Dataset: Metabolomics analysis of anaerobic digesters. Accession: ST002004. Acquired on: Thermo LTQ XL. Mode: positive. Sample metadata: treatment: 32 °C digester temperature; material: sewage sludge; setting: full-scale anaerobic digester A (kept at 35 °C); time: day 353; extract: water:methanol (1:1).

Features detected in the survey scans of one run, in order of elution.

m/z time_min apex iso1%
303.049 10.09 3.8e4 -
643.084 10.09 2.0e4 -
319.928 10.09 1.7e4 91
194.642 10.09 1.1e4 -
303.060 10.11 2.1e5 -
322.098 10.11 6.9e4 -
303.042 10.11 2.9e4 -
303.034 10.11 2.7e4 -
370.295 10.11 2.7e4 -
307.059 10.11 2.2e4 -
414.321 10.12 2.8e4 -
361.121 10.12 1.7e4 -
301.847 10.12 1.0e4 -
304.296 10.12 1.0e4 -
458.347 10.14 2.6e4 -
401.035 10.14 1.1e4 -
201.026 10.14 9.8e3 -
279.159 10.15 2.0e4 -
320.114 10.15 1.8e4 -
287.121 10.15 1.1e4 -
306.075 10.15 1.0e4 -
303.084 10.17 5.9e4 -
305.076 10.17 2.6e4 -
303.099 10.17 1.9e4 -
326.053 10.17 1.5e4 -
60.044 10.18 3.2e5 -
229.154 10.18 2.9e4 -
382.041 10.18 2.0e4 -
269.099 10.18 1.2e4 -
391.284 10.18 1.0e4 -
286.254 10.18 9.8e3 -
151.096 10.18 9.5e3 -
199.039 10.18 8.5e3 -
79.989 10.21 2.4e5 -
502.373 10.21 1.6e4 -
286.104 10.23 4.7e4 -
303.086 10.23 4.5e4 -
288.117 10.23 3.4e4 -
342.027 10.23 2.4e4 -
286.097 10.23 1.9e4 -
286.130 10.23 1.7e4 -
269.106 10.23 1.3e4 -
269.103 10.23 1.2e4 -
306.263 10.24 1.3e4 -
166.112 10.24 1.1e4 -
193.143 10.24 8.0e3 -
64.015 10.27 2.2e5 -
326.066 10.27 2.1e4 -
242.087 10.27 1.7e4 -
150.094 10.27 1.7e4 -
277.052 10.29 4.3e4 -
246.144 10.29 1.3e4 -
303.061 10.30 1.1e5 -
303.076 10.30 9.7e4 -
286.107 10.30 6.1e4 -
286.121 10.30 5.8e4 -
59.059 10.30 2.4e4 -
364.091 10.30 2.3e4 -
260.160 10.30 1.3e4 -
81.987 10.31 2.6e4 -
343.022 10.31 1.4e4 -
286.044 10.31 1.2e4 -
204.141 10.33 1.6e4 -
553.207 10.33 1.3e4 -
285.973 10.33 1.0e4 -
372.347 10.33 8.1e3 -
194.117 10.33 7.6e3 -
286.123 10.34 3.6e4 -
246.206 10.34 3.2e4 -
289.113 10.34 2.6e4 -
226.122 10.34 1.8e4 -
326.053 10.34 1.8e4 -
164.079 10.34 1.4e4 -
571.219 10.34 1.4e4 -
64.015 10.36 3.9e5 -
341.023 10.36 3.4e5 -
274.274 10.36 1.6e4 -
401.036 10.36 1.1e4 -
224.128 10.36 8.2e3 -
165.109 10.37 3.5e5 4
570.163 10.37 5.4e4 -
343.019 10.37 2.2e4 -
286.099 10.37 2.0e4 -
201.026 10.37 1.8e4 -
224.070 10.37 1.6e4 -
146.099 10.37 1.4e4 -
305.086 10.37 8.8e3 -
449.216 10.39 1.2e5 -
181.028 10.39 6.7e4 -
286.108 10.39 6.0e4 -
219.017 10.39 5.2e4 -
268.096 10.39 4.4e4 28
281.189 10.39 4.0e4 -
320.087 10.39 2.0e4 -
451.212 10.39 1.8e4 -
378.979 10.39 1.5e4 -
572.158 10.39 1.4e4 -
222.151 10.39 1.3e4 -
523.302 10.39 1.2e4 -
214.084 10.39 1.2e4 -
204.016 10.39 8.5e3 -
60.044 10.40 4.1e5 -
116.070 10.40 7.5e4 -
325.072 10.40 5.7e4 -
136.940 10.40 5.3e4 -
326.067 10.40 4.4e4 -
158.996 10.40 4.1e4 -
330.151 10.40 2.9e4 -
81.987 10.40 2.6e4 -
286.100 10.40 2.0e4 -
401.176 10.40 1.5e4 -
176.139 10.42 1.6e5 9
123.091 10.42 1.6e5 -
88.075 10.42 9.9e4 -
192.141 10.42 6.7e4 -
263.178 10.42 4.4e4 -
260.044 10.42 1.3e4 -
347.165 10.42 1.1e4 -
200.023 10.43 3.8e5 -
164.103 10.43 3.9e4 -
196.952 10.43 3.0e4 -
164.118 10.43 2.3e4 -
158.012 10.43 1.7e4 -
479.276 10.43 1.6e4 -
165.115 10.43 1.6e4 -
104.992 10.45 2.2e5 -
140.001 10.45 7.0e4 -
609.175 10.45 2.9e4 -
218.033 10.45 2.4e4 -
320.105 10.45 1.1e4 -
627.110 10.45 9.2e3 -
363.005 10.46 7.2e4 -
268.097 10.46 3.7e4 -
178.125 10.46 2.8e4 -
170.128 10.46 2.2e4 -
104.107 10.46 1.3e4 -
297.159 10.46 7.5e3 -
450.649 10.48 3.3e4 47
212.086 10.48 2.6e4 -
59.061 10.48 1.6e4 -
278.955 10.48 1.1e4 -
593.201 10.49 1.6e5 23
180.978 10.49 7.2e4 -
375.251 10.49 2.0e4 -
347.031 10.51 2.7e5 9
140.068 10.51 1.8e5 -
277.061 10.51 7.3e4 -
326.068 10.51 3.8e4 -
240.999 10.51 2.8e4 -
122.964 10.51 2.8e4 -
419.276 10.51 2.4e4 -
406.073 10.51 2.3e4 -
156.042 10.51 2.2e4 -
81.988 10.51 1.4e4 -
121.974 10.51 1.2e4 -
299.043 10.52 6.3e4 -
331.081 10.52 5.0e4 -
392.095 10.52 2.3e4 -
590.158 10.52 2.0e4 -
106.971 10.52 1.8e4 -
369.014 10.54 9.6e4 -
239.100 10.54 6.2e4 -
239.112 10.54 6.0e4 -
463.302 10.54 2.3e4 -
241.110 10.54 1.7e4 -
107.966 10.54 1.6e4 -
66.149 10.54 1.4e4 -
80.948 10.55 9.5e4 -
451.015 10.55 3.2e4 -
64.013 10.55 3.2e4 -
240.102 10.55 1.9e4 -
62.981 10.55 1.7e4 -
239.213 10.55 1.6e4 -
284.073 10.57 1.2e5 -
261.082 10.57 5.1e4 -
477.205 10.57 3.6e4 -
448.977 10.57 3.5e4 -
499.186 10.57 3.2e4 -
533.019 10.57 1.7e4 -
114.091 10.57 1.6e4 -
381.047 10.58 2.7e4 -
240.105 10.58 2.1e4 -
543.150 10.59 4.0e4 -
611.082 10.61 1.1e5 -
128.953 10.61 2.8e4 -
451.020 10.61 2.2e4 -
239.096 10.61 1.6e4 -
447.076 10.62 3.2e5 14
529.078 10.62 1.7e5 16
146.093 10.62 2.7e4 -
521.168 10.62 2.5e4 -
242.105 10.62 1.6e4 -
186.991 10.64 1.5e5 -
194.646 10.64 2.1e4 -
173.788 10.64 1.7e4 -
268.991 10.65 1.0e5 -
186.987 10.65 8.4e4 -
285.065 10.65 6.1e4 -
568.175 10.65 3.7e4 -
66.149 10.65 2.4e4 -
268.992 10.67 1.2e5 -
269.006 10.67 9.7e4 -
188.999 10.67 9.4e4 -
598.013 10.67 4.5e4 -
268.980 10.67 4.2e4 -
268.870 10.67 2.8e4 -
426.987 10.67 2.1e4 -
625.153 10.67 1.9e4 -
104.743 10.67 1.6e4 -
269.004 10.68 1.5e5 -
693.087 10.68 5.0e4 -
263.092 10.68 1.8e4 -
352.005 10.70 2.4e5 18
435.009 10.70 4.1e4 -
65.012 10.70 3.7e4 -
268.979 10.70 3.6e4 -
105.242 10.70 2.2e4 -
187.003 10.71 1.0e5 -
269.011 10.71 7.3e4 -
186.974 10.71 5.0e4 -
186.971 10.71 2.3e4 -
90.976 10.71 2.1e4 -
325.073 10.72 4.9e4 -
186.981 10.72 4.4e4 -
268.976 10.72 4.1e4 -
165.010 10.72 3.9e4 -
269.022 10.72 2.5e4 -
508.991 10.72 1.9e4 -
186.992 10.74 2.3e5 -
64.017 10.74 1.4e5 -
350.993 10.74 4.6e4 -
761.019 10.75 8.1e4 -
186.986 10.75 5.7e4 -
408.960 10.75 4.0e4 -
186.999 10.77 1.9e5 -
88.075 10.77 4.5e4 -
254.983 10.77 3.0e4 -
64.019 10.77 2.1e4 -
194.648 10.77 1.7e4 -
82.026 10.78 1.3e5 -
187.069 10.78 5.3e4 -
186.921 10.78 4.6e4 -
64.001 10.78 3.6e4 -
186.992 10.80 2.7e5 -
105.007 10.80 9.5e4 -
186.980 10.80 4.4e4 -
543.983 10.80 3.3e4 -
269.126 10.80 2.8e4 -
451.018 10.80 1.9e4 -
268.993 10.81 1.5e5 -
517.012 10.81 2.5e4 -
269.016 10.83 2.9e4 -
75.086 10.83 2.1e4 -
147.022 10.83 2.1e4 -
186.987 10.84 8.3e4 -
61.310 10.84 2.6e4 -
597.010 10.85 3.7e5 -
679.015 10.85 1.8e5 20
516.010 10.85 1.2e5 -
351.008 10.85 7.4e4 -
268.983 10.85 5.1e4 -
162.950 10.85 5.0e4 -
269.012 10.85 5.0e4 -
435.009 10.85 3.8e4 -
326.065 10.85 3.6e4 -
93.809 10.85 1.9e4 -
351.010 10.87 3.5e4 -
74.096 10.87 2.6e4 -
172.979 10.87 1.8e4 -
51.115 10.87 1.1e4 -
186.982 10.88 4.5e4 -
187.008 10.88 4.4e4 -
419.276 10.88 1.4e4 -
269.006 10.90 1.0e5 -
268.985 10.90 5.3e4 -
186.958 10.90 4.9e4 -
187.032 10.90 4.1e4 -
65.012 10.90 3.8e4 -
331.077 10.90 3.1e4 -
414.078 10.90 2.3e4 -
434.008 10.91 1.4e5 -
186.958 10.91 4.0e4 -
268.870 10.91 2.2e4 -
194.648 10.91 2.0e4 -
326.957 10.93 4.4e4 -
332.075 10.93 3.7e4 -
187.014 10.93 2.5e4 -
432.982 10.93 2.3e4 -
105.007 10.94 1.0e5 -
122.964 10.94 2.2e4 -
104.997 10.96 9.0e4 -
492.932 10.96 5.3e4 -
187.006 10.96 4.6e4 -
187.009 10.96 3.9e4 -
186.970 10.96 2.8e4 -
164.920 10.97 2.0e5 -
246.951 10.97 3.7e4 -
310.099 10.97 3.0e4 -
269.062 10.97 2.9e4 -
391.103 10.97 2.7e4 -
142.938 10.98 1.8e5 -
246.923 10.98 1.5e5 -
187.003 11.00 6.0e4 -
268.986 11.00 4.0e4 -
268.935 11.00 2.8e4 -
88.075 11.01 4.6e4 -
311.095 11.01 2.2e4 -
286.970 11.01 2.1e4 -
328.926 11.03 1.1e5 -
105.008 11.03 6.3e4 -
268.097 11.03 3.0e4 -
285.975 11.03 2.3e4 -
574.934 11.03 2.0e4 -
90.976 11.03 1.8e4 -
597.175 11.03 1.7e4 -
186.992 11.04 2.2e5 -
82.945 11.04 4.0e4 -
325.073 11.09 5.1e4 -
330.061 11.09 2.2e4 -
62.981 11.10 2.9e4 -
413.085 11.10 2.8e4 -
292.959 11.11 5.3e4 -
308.105 11.11 2.2e4 -
186.958 11.13 2.6e4 -
64.023 11.13 2.6e4 -
106.971 11.14 4.1e4 -
222.005 11.14 3.9e4 -
186.976 11.14 3.4e4 -
105.242 11.14 1.3e4 -
374.963 11.16 2.9e4 -
435.009 11.16 2.6e4 -
350.995 11.16 2.4e4 -
320.094 11.16 2.4e4 -
453.136 11.16 2.1e4 -
130.159 11.17 2.8e4 -
432.980 11.17 1.6e4 -
128.953 11.19 5.3e4 -
187.010 11.19 2.1e4 -
166.107 11.19 1.9e4 -
320.095 11.19 1.8e4 -
162.950 11.20 6.5e4 -
158.996 11.20 1.5e4 -
164.948 11.22 2.1e4 -
464.126 11.22 1.6e4 -
82.026 11.23 8.6e4 -
508.989 11.23 1.9e4 -
164.029 11.23 1.9e4 -
74.096 11.25 2.9e4 -
658.090 11.26 2.6e4 -
244.954 11.27 1.2e5 -
426.988 11.27 3.8e4 -
326.068 11.27 3.5e4 -
328.954 11.27 2.4e4 -
269.012 11.27 2.2e4 -
79.989 11.29 3.9e5 -
344.984 11.29 8.1e4 -
226.988 11.29 6.6e4 -
105.023 11.29 5.7e4 -
240.999 11.29 2.7e4 -
375.250 11.29 2.3e4 -
353.005 11.29 2.1e4 -
450.651 11.30 5.7e4 -
391.103 11.30 4.0e4 -
187.003 11.30 3.6e4 -
483.621 11.30 3.2e4 -
106.971 11.30 1.9e4 -
186.980 11.32 2.3e4 -
240.109 11.32 2.0e4 -
166.016 11.33 4.5e4 -
590.993 11.33 1.6e4 -
80.948 11.35 1.4e5 -
576.086 11.35 4.6e4 -
325.072 11.36 4.0e4 -
451.150 11.36 3.8e4 -
65.012 11.36 2.5e4 -
187.007 11.36 2.2e4 -
60.044 11.39 3.6e5 -
331.081 11.39 5.5e4 -
82.945 11.39 3.7e4 -
105.110 11.39 3.6e4 -
414.077 11.39 2.0e4 -
64.019 11.39 1.6e4 -
451.648 11.41 1.8e4 -
242.961 11.41 1.2e4 -
494.083 11.42 1.3e5 -
412.080 11.43 2.5e5 12
287.116 11.43 1.1e5 18
458.636 11.43 1.8e4 -
165.016 11.43 1.4e4 -
121.974 11.45 2.2e4 -
104.108 11.45 1.6e4 -
308.086 11.46 3.6e4 -
268.102 11.46 1.7e4 -
178.924 11.46 1.4e4 -
580.256 11.46 1.3e4 -
299.043 11.46 1.3e4 -
144.927 11.46 1.2e4 -
88.075 11.48 6.1e4 -
173.788 11.48 1.9e4 -
450.649 11.49 6.8e4 -
